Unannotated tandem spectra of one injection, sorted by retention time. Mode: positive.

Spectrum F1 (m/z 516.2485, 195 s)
92.0686  44
153.0543  55
177.1119  72
205.1270  48
232.0969  44
239.1493  60
241.1143  53
275.0445  49
283.1717  45
305.1611  85
393.2108  51
401.2311  44
409.1747  45
513.2639  100

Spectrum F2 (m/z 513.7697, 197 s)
133.0806  56
195.1226  100
233.0713  97
239.1543  63
241.1017  62
277.0935  54
291.0940  55
321.1204  53
328.9847  58
349.1906  78
361.9094  59
422.7572  62
479.2354  63
484.2583  54

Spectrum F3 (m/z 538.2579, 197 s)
177.1116  19
195.1234  28
217.1059  29
261.1291  34
305.1649  19
349.1801  67
350.1990  18
361.1860  19
371.2284  18
393.2081  18
437.2308  38
535.2739  100
535.7779  33
536.2724  28

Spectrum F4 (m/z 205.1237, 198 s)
144.9949  73
163.1836  26
181.0316  100

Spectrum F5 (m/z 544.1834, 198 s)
128.0700  7
181.0491  100
185.0808  15
199.0557  9
200.0619  12
238.0094  8
337.1030  12
343.0952  18
452.5339  8
465.1326  7
466.7553  7
505.3381  8
507.5052  9
510.0233  7

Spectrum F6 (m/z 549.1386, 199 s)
177.0925  67
205.1033  59
217.1096  70
239.1456  58
253.0714  67
272.1075  63
305.1498  86
414.8437  62
447.2498  65
451.2569  76
472.0158  60
522.1099  61
523.7185  65
527.4876  100

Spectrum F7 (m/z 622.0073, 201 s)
147.1186  39
154.0726  35
181.0497  100
233.0647  36
247.9386  35
265.1429  48
272.9395  34
325.1020  45
333.9683  36
343.1043  42
455.9749  38
462.8079  38
500.9927  35
540.0031  44

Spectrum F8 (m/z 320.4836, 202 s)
89.0595  34
123.0465  23
189.0464  29
196.0857  34
218.0959  100
225.0631  37
233.0687  100
240.1078  35
251.0776  50
259.0861  27
271.1378  27
277.0883  60
299.2415  25
315.1643  24

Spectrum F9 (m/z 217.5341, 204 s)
151.0391  100
151.0776  11
152.0386  9
170.0494  10
170.0672  6
197.0269  6
198.9942  11
200.0294  12
206.0316  22
207.0347  8
207.1808  8

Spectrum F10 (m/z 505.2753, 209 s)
89.0612  72
131.0015  47
133.0860  100
223.0627  48
254.1413  54
339.3804  46
352.0773  57
374.8491  64
395.4799  43
409.1724  43
428.4139  54
438.8159  51
492.5803  57
503.5946  89

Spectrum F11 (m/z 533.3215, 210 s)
89.0577  47
133.0852  100
177.1110  59
232.1325  16
276.1555  39
283.1717  15
305.1540  13
327.2019  14
516.8220  18
524.8297  26
525.3311  19
527.3046  46
527.8140  16
528.3021  13

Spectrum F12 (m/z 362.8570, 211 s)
89.0575  32
90.0636  20
102.0719  10
133.0842  100
134.0922  10
155.1000  10
177.0817  11
177.1081  35
196.0883  23
221.1367  24
251.0775  18
265.0767  13
278.1489  13
347.2472  10

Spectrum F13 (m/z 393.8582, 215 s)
87.0469  9
89.0592  39
124.0815  9
133.0865  100
134.0887  16
144.0768  10
166.0914  11
175.0936  12
177.1126  65
188.1027  12
218.0986  9
221.1396  18
239.1451  10
283.1764  15

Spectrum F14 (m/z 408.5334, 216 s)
89.0583  50
133.0847  100
144.0749  15
166.0886  25
177.1100  45
190.0923  17
207.0502  17
219.1097  17
233.0704  24
251.0817  20
262.1211  21
277.0893  16
283.1748  25
284.1380  16

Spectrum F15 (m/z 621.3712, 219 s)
89.0587  49
133.0854  100
177.1098  65
228.9101  21
246.9191  24
289.9406  50
350.9597  21
413.9763  25
417.1130  20
475.9964  26
498.3222  21
612.8923  22
613.8726  24
615.8535  32

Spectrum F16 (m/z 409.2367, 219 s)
89.0616  57
107.0655  20
123.1156  18
133.0850  100
155.0968  16
177.1081  50
191.0685  19
202.1064  30
214.9245  21
275.1166  16
293.1962  21
357.2326  16
366.8676  28
407.1990  46

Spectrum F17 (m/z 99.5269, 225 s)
80.9930  18
88.0217  100
97.0054  21
97.0261  57

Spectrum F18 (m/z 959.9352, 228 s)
157.1022  73
198.1150  78
414.0560  60
538.1278  65
609.2332  79
698.7448  74
707.2517  70
729.7122  69
731.4040  99
739.5758  85
783.1986  65
791.0646  69
854.5444  60
884.6149  100

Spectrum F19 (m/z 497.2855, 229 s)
87.0420  21
89.0593  63
133.0844  100
177.1163  32
221.1446  28
239.1465  33
283.1698  31
316.8958  22
327.8793  21
342.6899  20
391.0316  27
395.4779  27
447.6652  26
470.8008  25

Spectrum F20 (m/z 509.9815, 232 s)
185.0510  41
233.0739  38
235.0941  36
287.0792  37
321.1199  37
379.9525  43
389.8804  53
395.4777  38
454.7375  53
466.0281  39
481.3623  41
496.0213  46
498.4900  100
507.5057  36

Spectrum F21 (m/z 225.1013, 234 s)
112.9820  28
202.9555  92
203.0541  65
205.0828  100

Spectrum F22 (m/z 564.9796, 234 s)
89.0573  48
102.0656  31
124.0778  28
131.0668  26
133.0888  69
177.1135  100
283.1747  27
343.2100  27
349.8943  25
449.0150  27
460.1352  28
467.3380  27
526.2501  27
563.2947  52

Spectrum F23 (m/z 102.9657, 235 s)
84.9594  100
88.0236  28
90.0199  23
93.9967  23
102.9660  20

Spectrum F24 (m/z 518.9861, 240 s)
117.0983  24
133.0844  18
207.0546  18
306.1081  20
398.9315  34
419.8275  25
426.8201  19
498.4934  89
498.9946  20
499.2708  18
500.1713  18
507.5035  100
508.0011  70
510.3724  22

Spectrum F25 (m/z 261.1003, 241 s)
186.9079  94
194.9140  82
202.1114  74
205.0822  58
207.8104  27
221.0273  100
227.1032  95
247.0844  63

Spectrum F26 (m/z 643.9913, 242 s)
181.0493  99
191.0737  100
237.1193  60
311.8745  64
342.1621  59
417.1611  81
418.1670  79
447.8191  77
486.7466  63
519.7889  83
522.6004  59
565.7330  72
607.8263  85
618.2173  67

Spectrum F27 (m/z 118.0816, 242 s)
100.0271  21
118.0852  100

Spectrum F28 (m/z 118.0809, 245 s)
95.0320  100
100.0729  72

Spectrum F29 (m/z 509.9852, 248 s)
103.0740  16
164.1061  15
178.1213  12
184.0729  11
189.1531  11
295.1583  14
374.2982  11
385.0354  13
452.5227  15
498.4913  45
507.2881  28
507.4981  100
508.0040  18
508.2966  15

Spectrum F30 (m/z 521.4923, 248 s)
147.1001  36
204.1206  35
219.1249  32
295.8544  44
307.1718  37
315.1794  47
316.1486  31
407.2389  35
420.7978  36
459.2744  33
486.8452  36
498.4939  100
507.4969  90
519.3043  63

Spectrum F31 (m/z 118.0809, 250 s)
100.0224  17
118.0847  100

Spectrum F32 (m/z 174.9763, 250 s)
114.0903  22
132.0361  14
156.9653  17
157.9637  26
174.9743  100

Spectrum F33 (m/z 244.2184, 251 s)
104.0683  100
131.9691  42
223.9292  33
224.9405  43
226.2106  34
239.9385  46

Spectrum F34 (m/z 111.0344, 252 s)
88.0227  69
91.0274  62
92.9830  19
97.0271  100
99.0181  43
100.0307  95
100.1021  21
100.1287  6

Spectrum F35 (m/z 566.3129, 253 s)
117.0927  56
167.0689  54
178.0613  49
181.0645  66
206.1374  54
240.1674  54
406.2014  46
468.3376  60
486.8023  45
503.3366  49
511.4803  73
544.8575  67
564.2681  47
564.3301  100

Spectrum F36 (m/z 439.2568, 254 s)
103.0751  100
104.0763  28
117.0979  17
133.0861  21
147.0992  40
177.1143  22
202.1214  18
221.1346  19
249.1666  16
253.1520  13
311.2341  15
368.8768  13
389.3549  13
408.3748  13

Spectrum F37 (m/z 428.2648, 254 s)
93.0658  61
107.0800  61
119.0850  64
131.0909  72
191.1453  60
211.1396  64
258.1714  66
302.8661  59
360.3677  57
393.2030  66
404.9609  60
407.3697  97
426.2499  100
426.7373  57

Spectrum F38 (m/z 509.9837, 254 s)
89.0579  28
176.0550  26
188.9853  25
196.1315  26
218.0976  31
227.9324  24
260.9362  29
261.8575  24
311.8746  29
399.0400  25
490.2420  29
498.4951  61
498.6590  24
507.4968  100

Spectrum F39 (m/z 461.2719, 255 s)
87.0784  40
103.0745  100
111.0474  37
117.0938  86
129.0877  36
133.0815  53
156.0748  48
193.1068  41
209.1354  35
247.0810  38
286.1388  38
363.1793  37
381.2690  39
436.1156  49

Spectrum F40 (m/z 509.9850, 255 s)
250.8911  23
322.2407  22
338.8928  25
357.3754  28
395.4757  26
451.4873  24
454.2911  23
485.7994  22
498.5061  64
498.9915  30
507.2974  36
507.4966  100
507.7917  22
507.9969  67

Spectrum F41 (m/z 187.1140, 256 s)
116.0016  71
152.9395  88
165.9594  100

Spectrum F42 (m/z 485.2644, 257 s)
103.0754  100
133.0849  69
147.1000  68
173.0932  45
180.0981  42
217.1277  95
285.1709  69
290.1697  45
328.9102  43
464.8688  58
479.2769  44
482.7690  45
482.8114  82
483.2632  68

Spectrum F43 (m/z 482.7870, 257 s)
101.0545  14
103.0742  100
117.0905  28
133.0859  17
147.1023  42
161.1177  14
173.0976  13
177.1184  23
191.1298  23
217.1192  14
265.1428  24
367.2441  13
394.3177  13
452.8941  16

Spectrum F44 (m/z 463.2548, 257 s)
89.0589  40
103.0753  100
133.0858  51
151.1028  47
177.1195  39
251.1282  41
282.1742  52
341.2502  41
395.2145  43
413.9524  39
416.2626  40
446.8689  41
460.8665  43
461.2552  61

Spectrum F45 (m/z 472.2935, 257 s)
89.0571  27
103.0734  100
147.1005  29
177.1118  52
191.1323  23
218.1011  19
221.1367  25
227.0589  37
283.8390  26
301.0882  21
327.2016  28
362.2887  20
470.2759  78
470.7736  60

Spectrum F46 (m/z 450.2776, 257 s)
103.0739  73
117.0899  66
147.1012  48
187.1170  33
209.1466  32
232.1214  41
245.1406  44
281.8859  38
311.2097  32
334.8712  31
392.1801  38
415.2270  47
448.2653  43
448.7606  100

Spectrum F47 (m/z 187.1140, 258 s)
95.0833  18
133.0611  9
145.1054  14
165.0126  18
176.9780  19
187.1179  100

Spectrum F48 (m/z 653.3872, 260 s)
133.0865  55
167.0732  100
260.1287  58
379.6692  56
388.8454  68
429.3507  64
474.2026  73
541.7778  74
543.7901  98
549.2854  69
553.1667  62
650.3340  69
650.4529  58
650.5443  99

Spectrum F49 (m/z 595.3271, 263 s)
103.0746  100
117.0910  68
131.1076  26
136.0779  29
147.0994  71
161.1164  35
213.1433  31
243.1213  37
407.2253  24
485.2918  31
522.1128  35
592.3693  29
592.8586  50
593.3694  52

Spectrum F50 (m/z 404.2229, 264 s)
87.0815  55
103.0698  60
117.0891  100
147.1011  89
161.1184  66
177.1123  100
178.0947  57
179.0554  68
218.1360  88
231.1427  66
322.8680  58
357.1922  67
366.2398  58
401.7302  62

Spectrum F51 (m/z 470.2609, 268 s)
101.0579  50
103.0746  100
117.0903  47
133.0865  56
177.1095  28
185.1463  34
191.1257  23
224.1336  33
268.1520  24
387.2410  25
423.1800  29
467.7704  90
468.2612  30
468.2999  52

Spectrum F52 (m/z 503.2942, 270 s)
87.0395  9
89.0554  12
103.0743  100
117.0891  43
117.1204  10
133.0846  53
147.1004  40
162.1062  17
177.1109  33
250.1605  9
285.1646  9
308.8871  9
368.2543  11
462.2296  10

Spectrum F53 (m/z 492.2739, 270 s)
89.0585  45
103.0735  68
117.0881  36
133.0830  100
161.1138  37
177.1095  52
205.1401  46
209.1441  31
224.1302  53
253.1642  47
278.9194  30
337.8837  30
423.1748  37
489.2860  32

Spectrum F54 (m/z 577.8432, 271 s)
89.0601  19
103.0747  100
117.0900  46
133.0864  58
147.1006  58
148.1043  22
161.1206  17
175.1313  11
177.1135  20
221.1371  15
283.1768  12
405.2368  12
575.3844  12
575.8932  17

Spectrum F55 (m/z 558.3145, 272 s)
87.0444  36
101.0577  29
103.0735  80
117.0905  41
133.0860  78
147.1005  100
161.1156  38
177.1145  52
205.1395  25
275.1866  22
555.3133  39
555.8235  34
555.8647  54
556.3539  84

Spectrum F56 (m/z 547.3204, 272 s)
89.0598  23
103.0729  63
117.0898  100
133.0841  16
147.0994  26
158.0879  19
177.1081  42
195.1110  24
205.1479  20
253.1669  17
277.1828  17
381.2371  22
405.4459  20
429.2733  16

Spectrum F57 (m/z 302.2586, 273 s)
184.1768  5
199.0171  5
226.2163  20
236.2346  13
237.2375  9
246.2209  9
248.2332  7
249.2337  4
260.9141  4
264.2248  5
266.2477  100
267.2523  18
284.2605  45
285.2785  6

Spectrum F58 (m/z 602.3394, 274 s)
89.0574  28
103.0746  100
117.0903  53
133.0821  30
147.1040  27
161.1174  33
175.0981  22
177.1089  15
217.1260  16
251.1683  17
584.1001  16
599.3530  26
599.8652  63
600.3709  49

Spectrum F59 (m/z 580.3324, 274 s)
87.0438  62
93.0723  24
103.0757  100
117.0910  79
133.0856  51
177.1057  27
195.1053  31
221.1369  31
313.2415  24
324.9153  27
390.8831  28
577.8608  36
578.3582  25
578.6473  24

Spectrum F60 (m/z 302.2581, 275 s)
110.1009  4
113.0568  12
200.2014  4
226.2111  4
236.2377  11
246.2269  4
247.2249  4
248.2379  4
255.1827  5
266.2480  100
267.2560  11
268.2498  4
284.2599  30
285.2576  4

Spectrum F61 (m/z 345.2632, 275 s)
118.9942  4
163.1097  8
226.2151  100
227.2148  13
251.0551  3
261.9091  4
284.9779  3
326.9367  3
332.9187  3
343.2122  5

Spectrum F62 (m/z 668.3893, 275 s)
103.0741  100
117.0916  40
133.0827  37
147.0999  20
173.0955  21
174.1050  18
177.1068  21
191.1312  22
219.1179  22
221.1383  40
261.1522  24
665.3773  19
665.9088  83
666.4081  86

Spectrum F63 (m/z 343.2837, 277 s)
240.2316  100
241.2353  15

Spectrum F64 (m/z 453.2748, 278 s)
87.0438  20
89.0567  45
101.0578  19
103.0742  100
117.0899  53
131.1060  31
133.0842  68
147.1009  30
161.1171  26
165.1079  18
177.1116  33
187.1093  19
191.1275  16
205.1421  30

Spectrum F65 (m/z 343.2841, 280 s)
240.2308  100
241.2355  12

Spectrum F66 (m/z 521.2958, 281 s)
89.0580  29
103.0741  100
117.0908  72
118.0928  36
133.0840  28
147.1025  43
161.1135  27
177.1130  50
191.1277  39
498.5010  20
507.4979  29
518.8011  36
518.8284  44
519.3279  56

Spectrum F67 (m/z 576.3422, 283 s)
89.0582  30
103.0747  100
117.0900  57
133.0844  49
147.1026  93
148.1060  27
161.1178  29
173.0941  19
177.1099  51
191.1227  39
221.1375  31
224.1287  27
253.1623  18
574.3112  24

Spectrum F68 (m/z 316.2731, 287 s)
83.0822  5
108.0817  4
197.1860  4
214.2155  8
250.2505  22
251.2548  4
262.2547  5
278.2484  9
280.2637  100
281.2643  20
296.9590  3
298.2734  22
299.1610  4
299.2771  6

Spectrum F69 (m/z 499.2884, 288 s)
80.0528  39
85.0654  29
103.0734  51
133.0861  100
147.1039  39
177.1086  92
191.1233  56
195.0936  30
223.1600  35
257.0862  36
305.0428  30
384.1239  29
444.2419  33
454.8266  31

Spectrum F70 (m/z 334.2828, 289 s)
107.0811  20
118.0898  22
135.1157  20
192.1313  21
237.2162  19
261.1395  23
265.0397  36
282.2704  21
298.2751  78
315.9363  29
316.2797  100
317.2865  63
318.2926  28
332.2093  25

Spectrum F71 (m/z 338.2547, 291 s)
147.1052  61
170.1289  60
173.0836  82
195.0901  58
229.0746  64
237.1505  62
259.9265  85
261.1031  60
274.9564  64
295.2095  55
298.8979  55
301.0836  70
319.1361  100
328.1497  71

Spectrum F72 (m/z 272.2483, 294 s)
104.0700  21
185.1868  4
222.9289  6
224.2320  5
236.2394  7
253.0300  4
254.2479  100
255.2530  26

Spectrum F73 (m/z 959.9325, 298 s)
86.0974  73
117.1305  100
177.1115  73
289.9433  69
382.2260  58
443.8264  75
494.2333  79
541.7333  66
587.5150  64
680.3684  59
761.6880  58
788.2324  68
808.6630  73
822.9033  88

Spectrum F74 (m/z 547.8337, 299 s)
133.0833  55
161.1180  100
169.1051  52
178.0557  60
191.0590  54
206.1306  68
246.1470  73
388.8856  49
390.8498  49
424.3556  75
451.7976  53
461.1978  52
526.4896  52
545.3558  53

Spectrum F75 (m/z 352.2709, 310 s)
104.0681  100
107.0852  50
108.9890  31
160.0938  56
183.0971  38
193.9508  59
221.0026  44
255.8675  58
260.1460  54
293.9330  37
302.1982  31
341.8974  63
343.1977  42
344.3730  54

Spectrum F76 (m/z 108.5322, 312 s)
98.5150  57
101.1468  16
106.5221  100

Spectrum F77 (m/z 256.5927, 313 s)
99.0807  30
107.0838  55
128.9877  33
135.0781  62
136.0852  51
147.0357  57
160.0461  71
169.0464  32
178.0528  31
194.1074  30
227.0876  66
236.0866  95
245.0981  49
254.0982  100

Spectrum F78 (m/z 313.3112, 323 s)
105.0324  3
142.9429  4
149.0587  58
149.0954  6
159.1173  6
243.0105  4
264.9159  5
268.2635  100
269.2642  5
270.2749  3
270.8066  3
311.1215  6
311.2418  5
311.2889  3

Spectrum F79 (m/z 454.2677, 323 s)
117.0910  100
219.1598  29
231.1122  36
272.1496  33
285.1790  40
355.0860  32
359.2338  35
369.3710  34
382.4672  31
387.9555  32
446.2766  41
451.7695  60
452.2757  38
452.4870  34

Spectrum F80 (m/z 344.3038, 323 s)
172.9394  18
176.9712  22
190.9571  22
192.8724  16
196.8704  20
246.9095  29
278.2788  42
288.2854  15
308.2972  100
309.2948  19
309.3186  17
318.9298  17
326.3596  16
342.3129  24

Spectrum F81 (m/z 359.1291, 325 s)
136.9177  13
139.1457  7
154.9300  7
190.9504  28
208.9664  11
215.0987  7
243.1572  7
305.1089  28
323.1159  11
324.1253  7
324.2157  9
341.1319  100
342.1366  10
351.6552  10

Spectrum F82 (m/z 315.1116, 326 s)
105.0323  10
149.0590  100
150.0611  11
268.2609  5

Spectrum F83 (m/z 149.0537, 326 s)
105.0325  100
131.9710  10

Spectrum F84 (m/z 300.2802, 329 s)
121.1029  4
123.1167  4
147.1180  4
199.0652  4
211.2014  4
232.1060  5
252.2739  17
252.9301  6
263.2411  7
264.2383  5
264.2662  15
282.2759  100
283.2815  28
284.9637  5

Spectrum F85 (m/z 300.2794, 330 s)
102.0541  3
104.0681  4
152.0401  5
245.2190  3
246.1307  4
247.2417  3
261.1389  5
264.2665  3
265.2663  3
280.9076  3
282.2778  100
283.2784  15
284.2768  3

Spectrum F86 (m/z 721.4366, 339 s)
103.0752  94
117.0891  63
118.0949  36
131.1047  34
147.0998  100
161.1179  75
175.1319  31
191.1552  37
223.1540  40
249.1745  28
688.9384  28
718.9169  51
719.4224  50
719.9164  36

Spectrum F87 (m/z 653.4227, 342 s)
89.0597  33
101.0576  34
103.0733  99
117.0895  100
131.1040  52
147.1007  44
161.1174  61
175.1344  21
177.1111  43
191.1268  54
281.1996  22
437.1599  19
489.7682  21
595.3732  25

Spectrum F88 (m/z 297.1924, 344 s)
111.1071  100
164.9790  90
165.0887  96
183.1713  30
189.1576  80
203.0390  85
265.9221  63
275.1508  54
278.2299  83
279.8404  16

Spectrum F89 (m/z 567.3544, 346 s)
85.0631  11
103.0749  51
117.0890  100
131.1051  22
133.0858  23
147.0983  13
165.1040  11
205.1443  17
207.1512  11
221.1418  11
261.1678  11
493.9274  12
547.4258  11
565.3327  12

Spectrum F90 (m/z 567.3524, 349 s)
103.0729  44
117.0888  57
127.0751  64
131.1049  38
161.1167  33
177.1155  73
179.1264  35
262.1111  43
295.2247  35
297.1992  42
438.4961  35
564.2280  34
565.3303  100
565.8509  53

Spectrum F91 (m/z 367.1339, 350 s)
195.1018  20
214.9371  28
223.1420  21
225.1499  78
259.1671  20
261.1723  27
269.1759  36
279.1794  27
287.1856  100
288.1603  21
305.2002  60
323.2133  40
349.1329  22
358.1513  26

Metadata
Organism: Homo sapiens
Instrument: maXis
This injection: material: facial skin swab; clinical group: healthy; extract: ethanol-water 1:1; method: C18 reverse phase, ESI positive, maXis
Title: Shiseido skin samples
